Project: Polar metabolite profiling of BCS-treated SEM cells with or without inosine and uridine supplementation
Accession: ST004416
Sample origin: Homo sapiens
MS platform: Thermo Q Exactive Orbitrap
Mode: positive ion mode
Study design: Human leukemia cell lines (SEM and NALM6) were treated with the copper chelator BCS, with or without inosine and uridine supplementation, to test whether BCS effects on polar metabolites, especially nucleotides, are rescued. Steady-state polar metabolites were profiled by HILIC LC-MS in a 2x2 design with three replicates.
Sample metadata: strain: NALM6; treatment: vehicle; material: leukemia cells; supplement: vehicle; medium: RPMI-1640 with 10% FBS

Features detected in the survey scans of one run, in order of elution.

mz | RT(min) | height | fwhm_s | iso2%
171.076 | 6.48 | 4.7e5 | 24 | -
144.102 | 6.48 | 1.7e5 | 21 | -
331.137 | 6.48 | 1.7e5 | 12 | -
364.123 | 6.48 | 1.5e5 | 28 | -
181.050 | 6.48 | 1.3e5 | 14 | -
354.102 | 6.48 | 1.2e5 | 16 | -
368.099 | 6.48 | 1.2e5 | 9 | -
329.047 | 6.50 | 6.2e5 | 19 | -
234.077 | 6.50 | 2.7e5 | 60 | -
139.039 | 6.50 | 1.4e5 | 45 | -
630.048 | 6.50 | 1.3e5 | 12 | -
147.080 | 6.50 | 1.1e5 | 15 | -
249.108 | 6.52 | 5.7e5 | 20 | -
247.129 | 6.52 | 4.5e5 | 16 | -
426.124 | 6.52 | 2.6e5 | 46 | -
312.114 | 6.52 | 2.1e5 | 82 | -
815.465 | 6.52 | 2.0e5 | 46 | -
422.129 | 6.52 | 1.6e5 | 16 | -
176.139 | 6.52 | 1.3e5 | 25 | -
120.081 | 6.52 | 1.3e5 | 14 | -
703.010 | 6.52 | 1.3e5 | 10 | -
157.050 | 6.52 | 1.2e5 | 15 | -
114.066 | 6.52 | 1.1e5 | 13 | -
810.132 | 6.54 | 5.3e5 | 17 | -
227.183 | 6.54 | 3.3e5 | 103 | -
123.092 | 6.54 | 1.2e5 | 23 | -
118.077 | 6.54 | 1.1e5 | 8 | -
420.319 | 6.54 | 1.1e5 | 28 | -
240.050 | 6.54 | 9.9e4 | 13 | -
385.128 | 6.56 | 4.3e5 | 17 | -
213.123 | 6.56 | 3.7e5 | 25 | -
354.336 | 6.56 | 3.2e5 | 74 | -
270.118 | 6.56 | 1.7e5 | 53 | -
353.324 | 6.56 | 1.1e5 | 32 | -
286.249 | 6.56 | 9.7e4 | 13 | -
116.105 | 6.58 | 2.9e5 | 20 | -
327.008 | 6.58 | 2.4e5 | 79 | -
71.069 | 6.58 | 1.2e5 | 15 | -
155.107 | 6.58 | 1.0e5 | 20 | -
244.129 | 6.60 | 5.1e5 | 17 | -
125.090 | 6.60 | 1.7e5 | 35 | -
149.060 | 6.60 | 1.5e5 | 22 | -
811.134 | 6.60 | 1.4e5 | 20 | -
335.058 | 6.60 | 1.4e5 | 6 | -
782.567 | 6.60 | 1.3e5 | 31 | -
385.073 | 6.60 | 1.1e5 | 13 | -
152.057 | 6.60 | 1.0e5 | 15 | -
814.462 | 6.62 | 3.8e5 | 38 | -
190.050 | 6.62 | 1.7e5 | 62 | -
570.457 | 6.62 | 1.3e5 | 13 | -
315.174 | 6.62 | 1.1e5 | 10 | -
127.061 | 6.62 | 1.1e5 | 9 | -
257.026 | 6.64 | 6.0e5 | 12 | -
307.113 | 6.64 | 1.9e5 | 28 | -
252.071 | 6.64 | 1.8e5 | 16 | -
359.253 | 6.64 | 1.7e5 | 32 | -
138.091 | 6.64 | 1.1e5 | 12 | -
468.389 | 6.64 | 8.9e4 | 5 | -
302.243 | 6.66 | 1.6e5 | 29 | -
379.086 | 6.66 | 1.5e5 | 13 | -
294.116 | 6.66 | 1.2e5 | 22 | -
240.152 | 6.66 | 9.6e4 | 12 | -
135.102 | 6.66 | 9.1e4 | 15 | -
116.067 | 6.68 | 3.3e5 | 15 | -
149.027 | 6.68 | 2.1e5 | 20 | -
316.063 | 6.68 | 1.8e5 | 65 | -
156.102 | 6.68 | 1.7e5 | 35 | -
472.240 | 6.68 | 1.6e5 | 16 | -
345.081 | 6.68 | 1.6e5 | 40 | -
256.092 | 6.68 | 1.2e5 | 16 | -
163.133 | 6.68 | 8.4e4 | 7 | -
215.055 | 6.69 | 4.3e5 | 36 | -
236.014 | 6.69 | 1.2e5 | 10 | -
187.180 | 6.69 | 1.0e5 | 13 | -
251.047 | 6.69 | 9.3e4 | 13 | -
158.081 | 6.69 | 8.5e4 | 8 | -
227.102 | 6.71 | 2.6e5 | 44 | -
288.119 | 6.71 | 1.6e5 | 16 | -
167.056 | 6.71 | 1.6e5 | 16 | -
112.087 | 6.71 | 1.5e5 | 22 | -
101.071 | 6.71 | 1.2e5 | 13 | -
305.268 | 6.71 | 9.7e4 | 9 | -
242.211 | 6.71 | 9.5e4 | 10 | -
154.044 | 6.73 | 1.8e5 | 21 | -
81.045 | 6.73 | 1.3e5 | 25 | -
361.208 | 6.73 | 1.0e5 | 19 | -
148.097 | 6.75 | 3.0e5 | 47 | -
186.076 | 6.75 | 1.9e5 | 81 | -
123.040 | 6.77 | 1.5e5 | 23 | -
225.048 | 6.77 | 1.4e5 | 9 | -
251.076 | 6.77 | 1.2e5 | 17 | -
152.034 | 6.77 | 1.2e5 | 19 | -
203.062 | 6.77 | 1.1e5 | 31 | -
186.124 | 6.77 | 1.0e5 | 15 | -
136.112 | 6.79 | 3.5e5 | 70 | -
138.055 | 6.79 | 1.7e5 | 70 | -
387.089 | 6.79 | 1.3e5 | 21 | -
204.087 | 6.81 | 5.4e5 | 50 | -
137.035 | 6.81 | 3.0e5 | 19 | -
362.120 | 6.81 | 2.4e5 | 12 | -
130.086 | 6.81 | 2.1e5 | 35 | -
158.096 | 6.81 | 1.3e5 | 34 | -
438.158 | 6.81 | 1.1e5 | 10 | -
332.075 | 6.81 | 9.5e4 | 9 | -
185.056 | 6.83 | 9.6e5 | 22 | -
203.103 | 6.83 | 8.5e5 | 23 | -
167.045 | 6.83 | 4.2e5 | 21 | -
192.039 | 6.83 | 1.8e5 | 25 | -
168.049 | 6.83 | 1.4e5 | 16 | -
202.180 | 6.83 | 1.4e5 | 152 | -
155.034 | 6.83 | 1.0e5 | 12 | -
666.131 | 6.85 | 3.9e5 | 17 | -
173.021 | 6.85 | 3.8e5 | 16 | -
366.139 | 6.85 | 2.8e5 | 54 | -
155.045 | 6.85 | 2.6e5 | 27 | -
98.984 | 6.85 | 2.5e5 | 17 | -
89.035 | 6.85 | 2.0e5 | 31 | -
770.603 | 6.85 | 1.5e5 | 59 | -
245.076 | 6.85 | 1.4e5 | 27 | -
300.994 | 6.85 | 1.4e5 | 12 | -
128.107 | 6.85 | 1.4e5 | 29 | -
413.062 | 6.85 | 1.4e5 | 6 | -
424.108 | 6.85 | 1.3e5 | 35 | -
333.061 | 6.85 | 1.2e5 | 30 | -
212.059 | 6.85 | 1.1e5 | 8 | -
147.080 | 6.85 | 1.1e5 | 25 | -
216.196 | 6.85 | 1.0e5 | 7 | -
366.115 | 6.87 | 4.8e5 | 14 | -
747.608 | 6.87 | 3.1e5 | 64 | -
812.615 | 6.87 | 2.6e5 | 70 | -
216.087 | 6.87 | 2.3e5 | 62 | -
398.129 | 6.87 | 1.7e5 | 62 | -
814.629 | 6.87 | 1.5e5 | 53 | -
285.013 | 6.87 | 1.5e5 | 10 | -
811.602 | 6.87 | 1.4e5 | 66 | -
259.092 | 6.87 | 1.4e5 | 16 | -
196.060 | 6.87 | 1.3e5 | 37 | -
264.088 | 6.87 | 1.3e5 | 9 | -
216.050 | 6.87 | 1.0e5 | 17 | -
438.100 | 6.89 | 5.8e5 | 16 | -
275.073 | 6.89 | 5.6e5 | 49 | -
790.621 | 6.89 | 3.4e5 | 73 | -
217.071 | 6.89 | 2.7e5 | 43 | -
214.180 | 6.89 | 2.6e5 | 80 | -
213.016 | 6.89 | 2.5e5 | 14 | -
735.571 | 6.89 | 2.3e5 | 69 | -
306.129 | 6.89 | 1.8e5 | 20 | -
344.994 | 6.89 | 1.5e5 | 20 | -
362.108 | 6.89 | 1.4e5 | 25 | -
233.085 | 6.89 | 1.4e5 | 31 | -
400.125 | 6.89 | 1.4e5 | 10 | -
150.112 | 6.89 | 1.3e5 | 45 | -
168.069 | 6.89 | 1.2e5 | 19 | -
314.146 | 6.89 | 1.2e5 | 55 | -
386.129 | 6.89 | 1.2e5 | 15 | -
119.034 | 6.89 | 9.4e4 | 8 | -
305.001 | 6.91 | 4.9e5 | 16 | -
201.039 | 6.91 | 1.9e5 | 39 | -
322.008 | 6.91 | 1.8e5 | 16 | -
365.107 | 6.91 | 1.5e5 | 21 | -
160.060 | 6.91 | 1.5e5 | 30 | -
280.162 | 6.91 | 1.4e5 | 12 | -
745.592 | 6.91 | 1.4e5 | 59 | -
191.979 | 6.91 | 1.3e5 | 8 | -
87.623 | 6.91 | 9.4e4 | 44 | -
296.097 | 6.93 | 3.1e5 | 53 | -
168.011 | 6.93 | 1.3e5 | 14 | -
364.123 | 6.93 | 1.3e5 | 34 | -
374.155 | 6.93 | 1.1e5 | 9 | -
236.150 | 6.95 | 4.8e5 | 20 | -
192.041 | 6.95 | 3.1e5 | 23 | -
206.066 | 6.95 | 3.0e5 | 60 | -
472.110 | 6.95 | 2.9e5 | 15 | -
144.065 | 6.95 | 2.4e5 | 59 | -
192.058 | 6.95 | 1.7e5 | 23 | -
283.078 | 6.95 | 1.6e5 | 61 | -
325.092 | 6.95 | 1.5e5 | 16 | -
264.107 | 6.95 | 1.5e5 | 24 | -
188.055 | 6.95 | 1.4e5 | 16 | -
207.061 | 6.95 | 1.4e5 | 14 | -
319.023 | 6.95 | 1.3e5 | 14 | -
350.326 | 6.95 | 1.3e5 | 35 | -
138.079 | 6.95 | 1.1e5 | 9 | -
84.044 | 6.96 | 6.8e5 | 39 | -
276.071 | 6.96 | 6.3e5 | 35 | -
298.093 | 6.96 | 6.2e5 | 18 | -
303.049 | 6.96 | 5.1e5 | 16 | -
703.573 | 6.96 | 4.7e5 | 60 | -
196.073 | 6.96 | 4.4e5 | 29 | -
190.071 | 6.96 | 4.1e5 | 34 | -
322.106 | 6.96 | 2.9e5 | 14 | -
813.682 | 6.96 | 2.6e5 | 45 | -
258.060 | 6.96 | 2.3e5 | 31 | -
774.634 | 6.96 | 2.2e5 | 69 | -
84.509 | 6.96 | 2.0e5 | 66 | -
368.118 | 6.96 | 1.9e5 | 16 | -
154.050 | 6.96 | 1.6e5 | 82 | -
352.123 | 6.96 | 1.5e5 | 20 | -
152.057 | 6.96 | 1.3e5 | 16 | -
283.175 | 6.96 | 1.3e5 | 36 | -
302.053 | 6.96 | 1.2e5 | 12 | -
428.384 | 6.96 | 1.2e5 | 12 | -
170.096 | 6.96 | 1.2e5 | 46 | -
277.199 | 6.96 | 1.2e5 | 30 | -
178.035 | 6.96 | 9.8e4 | 16 | -
164.055 | 6.98 | 6.2e5 | 34 | -
249.060 | 6.98 | 5.8e5 | 17 | -
326.088 | 6.98 | 5.7e5 | 21 | -
231.050 | 6.98 | 5.5e5 | 16 | -
454.118 | 6.98 | 3.8e5 | 23 | -
235.092 | 6.98 | 3.8e5 | 27 | -
399.087 | 6.98 | 3.6e5 | 18 | -
171.040 | 6.98 | 2.4e5 | 39 | -
329.005 | 6.98 | 2.4e5 | 74 | -
500.105 | 6.98 | 2.4e5 | 13 | -
311.108 | 6.98 | 2.1e5 | 44 | -
113.023 | 6.98 | 1.8e5 | 22 | -
213.039 | 6.98 | 1.8e5 | 14 | -
248.143 | 6.98 | 1.7e5 | 17 | -
297.097 | 6.98 | 1.7e5 | 13 | -
173.044 | 6.98 | 1.7e5 | 25 | -
498.109 | 6.98 | 1.4e5 | 16 | -
195.061 | 6.98 | 1.4e5 | 23 | -
330.047 | 6.98 | 1.4e5 | 14 | -
796.619 | 6.98 | 1.4e5 | 38 | -
127.050 | 6.98 | 1.2e5 | 43 | -
229.957 | 6.98 | 1.2e5 | 8 | -
298.112 | 6.98 | 1.2e5 | 9 | -
440.103 | 6.98 | 1.1e5 | 5 | -
331.044 | 7.00 | 4.7e5 | 22 | -
271.042 | 7.00 | 4.0e5 | 21 | -
282.118 | 7.00 | 2.9e5 | 27 | -
284.097 | 7.00 | 2.8e5 | 29 | -
138.076 | 7.00 | 2.4e5 | 59 | -
706.537 | 7.00 | 1.6e5 | 46 | -
200.055 | 7.00 | 1.6e5 | 31 | -
387.089 | 7.00 | 1.5e5 | 28 | -
548.504 | 7.00 | 1.4e5 | 51 | -
133.032 | 7.00 | 1.3e5 | 28 | -
310.310 | 7.00 | 9.3e4 | 6 | -
174.128 | 7.00 | 9.3e4 | 12 | -
192.043 | 7.02 | 3.5e5 | 20 | -
392.118 | 7.02 | 2.0e5 | 31 | -
330.103 | 7.02 | 1.4e5 | 45 | -
71.939 | 7.02 | 1.4e5 | 80 | -
218.066 | 7.04 | 2.8e5 | 30 | -
192.121 | 7.04 | 1.4e5 | 12 | -
123.080 | 7.04 | 1.4e5 | 64 | -
244.081 | 7.04 | 1.3e5 | 44 | -
813.618 | 7.04 | 1.2e5 | 52 | -
248.076 | 7.06 | 3.8e5 | 43 | -
209.003 | 7.06 | 1.8e5 | 29 | -
401.214 | 7.08 | 3.6e5 | 25 | -
176.055 | 7.08 | 1.5e5 | 22 | -
294.116 | 7.08 | 1.1e5 | 10 | -
180.087 | 7.10 | 2.9e5 | 28 | -
191.980 | 7.10 | 1.4e5 | 8 | -
125.090 | 7.10 | 1.4e5 | 23 | -
395.995 | 7.10 | 1.1e5 | 13 | -
202.035 | 7.12 | 9.7e5 | 16 | -
179.064 | 7.12 | 1.0e5 | 12 | -
390.113 | 7.14 | 2.6e5 | 20 | -
291.082 | 7.14 | 1.9e5 | 17 | -
219.057 | 7.14 | 1.7e5 | 62 | -
160.024 | 7.14 | 1.2e5 | 17 | -
312.092 | 7.14 | 1.1e5 | 16 | -
100.039 | 7.14 | 1.0e5 | 12 | -
252.144 | 7.16 | 7.7e5 | 20 | -
146.081 | 7.16 | 4.1e5 | 27 | -
357.081 | 7.16 | 3.6e5 | 20 | -
314.084 | 7.16 | 1.9e5 | 16 | -
230.006 | 7.16 | 1.5e5 | 22 | -
236.014 | 7.16 | 1.3e5 | 22 | -
397.073 | 7.18 | 4.8e5 | 21 | -
172.133 | 7.18 | 2.4e5 | 68 | -
403.084 | 7.18 | 1.9e5 | 58 | -
208.081 | 7.18 | 1.9e5 | 29 | -
238.092 | 7.18 | 1.5e5 | 32 | -
220.081 | 7.20 | 6.4e5 | 36 | -
345.112 | 7.20 | 1.2e5 | 10 | -
166.071 | 7.22 | 8.9e5 | 30 | -
262.092 | 7.22 | 8.9e5 | 6 | -
319.076 | 7.22 | 7.9e5 | 5 | -
201.087 | 7.22 | 7.7e5 | 6 | -
202.071 | 7.22 | 7.6e5 | 35 | -
382.078 | 7.22 | 7.2e5 | 5 | -
359.038 | 7.22 | 5.5e5 | 5 | -
321.092 | 7.22 | 4.9e5 | 5 | -
263.087 | 7.22 | 4.8e5 | 5 | -
274.103 | 7.22 | 3.7e5 | 5 | -
191.102 | 7.22 | 3.6e5 | 13 | -
146.980 | 7.22 | 3.4e5 | 28 | -
277.102 | 7.22 | 3.3e5 | 17 | -
167.082 | 7.22 | 3.2e5 | 25 | -
213.087 | 7.22 | 2.9e5 | 6 | -
229.082 | 7.22 | 2.9e5 | 7 | -
194.118 | 7.22 | 2.8e5 | 70 | -
162.076 | 7.22 | 2.6e5 | 34 | -
188.092 | 7.22 | 2.6e5 | 34 | -
230.113 | 7.22 | 2.5e5 | 18 | -
187.071 | 7.22 | 2.1e5 | 39 | -
239.066 | 7.22 | 2.0e5 | 30 | -
245.076 | 7.22 | 2.0e5 | 6 | -
187.108 | 7.22 | 2.0e5 | 20 | -
304.065 | 7.22 | 1.9e5 | 22 | -
234.061 | 7.22 | 1.9e5 | 10 | -
245.113 | 7.22 | 1.9e5 | 47 | -
303.068 | 7.22 | 1.8e5 | 34 | -
349.088 | 7.22 | 1.8e5 | 14 | -
242.066 | 7.22 | 1.7e5 | 18 | -
141.066 | 7.22 | 1.6e5 | 16 | -
116.037 | 7.22 | 1.5e5 | 24 | -
336.073 | 7.22 | 1.5e5 | 22 | -
194.102 | 7.22 | 1.3e5 | 31 | -
241.117 | 7.22 | 1.3e5 | 17 | -
273.071 | 7.22 | 1.2e5 | 7 | -
332.146 | 7.22 | 1.2e5 | 14 | -
160.097 | 7.22 | 1.1e5 | 27 | -
189.123 | 7.22 | 1.1e5 | 9 | -
775.638 | 7.22 | 1.0e5 | 13 | -
264.071 | 7.22 | 9.9e4 | 7 | -
278.087 | 7.23 | 6.1e5 | 62 | -
178.071 | 7.23 | 3.3e5 | 18 | -
205.118 | 7.23 | 2.1e5 | 16 | -
152.034 | 7.23 | 1.4e5 | 21 | -
380.118 | 7.23 | 1.4e5 | 51 | -
317.047 | 7.23 | 1.3e5 | 14 | -
335.058 | 7.23 | 1.3e5 | 16 | -
158.045 | 7.23 | 1.0e5 | 14 | -
373.207 | 7.23 | 9.9e4 | 12 | -
144.982 | 7.25 | 8.8e5 | 22 | -
375.198 | 7.25 | 3.5e5 | 21 | -
273.058 | 7.25 | 2.1e5 | 37 | -
168.066 | 7.25 | 1.4e5 | 18 | -
144.138 | 7.25 | 1.4e5 | 66 | -
140.034 | 7.25 | 1.2e5 | 21 | -
178.035 | 7.25 | 1.0e5 | 13 | -
216.196 | 7.25 | 9.4e4 | 10 | -
344.108 | 7.27 | 7.7e5 | 15 | -
332.095 | 7.27 | 2.3e5 | 17 | -
405.100 | 7.27 | 2.1e5 | 17 | -
433.094 | 7.27 | 2.0e5 | 25 | -
123.100 | 7.27 | 1.9e5 | 61 | -
216.050 | 7.27 | 1.7e5 | 15 | -
119.081 | 7.27 | 1.1e5 | 8 | -
125.000 | 7.29 | 8.8e5 | 6 | -
291.068 | 7.29 | 5.9e5 | 39 | -
345.042 | 7.29 | 1.7e5 | 18 | -
314.146 | 7.29 | 1.2e5 | 9 | -
314.107 | 7.29 | 8.8e4 | 10 | -
98.984 | 7.31 | 4.1e5 | 9 | -
114.091 | 7.31 | 2.9e5 | 60 | -
204.044 | 7.31 | 1.4e5 | 39 | -
176.092 | 7.31 | 1.3e5 | 8 | -
156.102 | 7.31 | 1.2e5 | 6 | -
665.463 | 7.31 | 8.5e4 | 10 | -
230.175 | 7.33 | 2.0e5 | 45 | -
84.508 | 7.33 | 1.4e5 | 8 | -
371.315 | 7.33 | 1.3e5 | 6 | -
424.089 | 7.33 | 1.0e5 | 10 | -
796.618 | 7.33 | 1.0e5 | 14 | -
147.092 | 7.35 | 2.5e5 | 79 | -
158.096 | 7.35 | 1.6e5 | 27 | -
302.243 | 7.35 | 1.6e5 | 25 | -
123.040 | 7.35 | 1.5e5 | 27 | -
175.148 | 7.35 | 1.0e5 | 14 | -
350.326 | 7.37 | 1.5e5 | 21 | -
71.939 | 7.37 | 1.3e5 | 5 | -
221.065 | 7.37 | 1.2e5 | 17 | -
257.995 | 7.39 | 6.0e5 | 6 | -
245.194 | 7.39 | 2.2e5 | 68 | -
164.143 | 7.39 | 2.0e5 | 68 | -
292.102 | 7.39 | 1.7e5 | 24 | -
402.132 | 7.41 | 6.5e5 | 22 | -
482.405 | 7.41 | 2.4e5 | 24 | -
123.092 | 7.41 | 1.8e5 | 30 | -
457.303 | 7.43 | 4.9e5 | 44 | -
189.196 | 7.43 | 2.3e5 | 26 | -
306.263 | 7.43 | 1.9e5 | 171 | -
258.224 | 7.45 | 7.7e5 | 6 | -
173.201 | 7.45 | 2.6e5 | 37 | -
412.389 | 7.45 | 2.3e5 | 21 | -
98.984 | 7.46 | 8.7e5 | 9 | -
132.025 | 7.46 | 7.1e5 | 7 | -
132.058 | 7.46 | 4.1e5 | 10 | -
178.159 | 7.46 | 2.8e5 | 67 | -
186.124 | 7.46 | 1.8e5 | 8 | -
515.213 | 7.48 | 5.7e5 | 14 | -
258.156 | 7.48 | 5.6e5 | 8 | -
258.067 | 7.48 | 5.5e5 | 14 | -
132.092 | 7.48 | 5.4e5 | 16 | -
283.109 | 7.48 | 5.0e5 | 24 | -
156.077 | 7.48 | 4.8e5 | 26 | -
499.215 | 7.48 | 3.5e5 | 11 | -
175.072 | 7.48 | 2.7e5 | 11 | -
136.039 | 7.48 | 2.1e5 | 10 | -
261.117 | 7.50 | 9.4e5 | 19 | -
132.106 | 7.50 | 8.1e5 | 16 | -
132.089 | 7.50 | 4.6e5 | 11 | -
721.505 | 7.50 | 4.6e5 | 16 | -
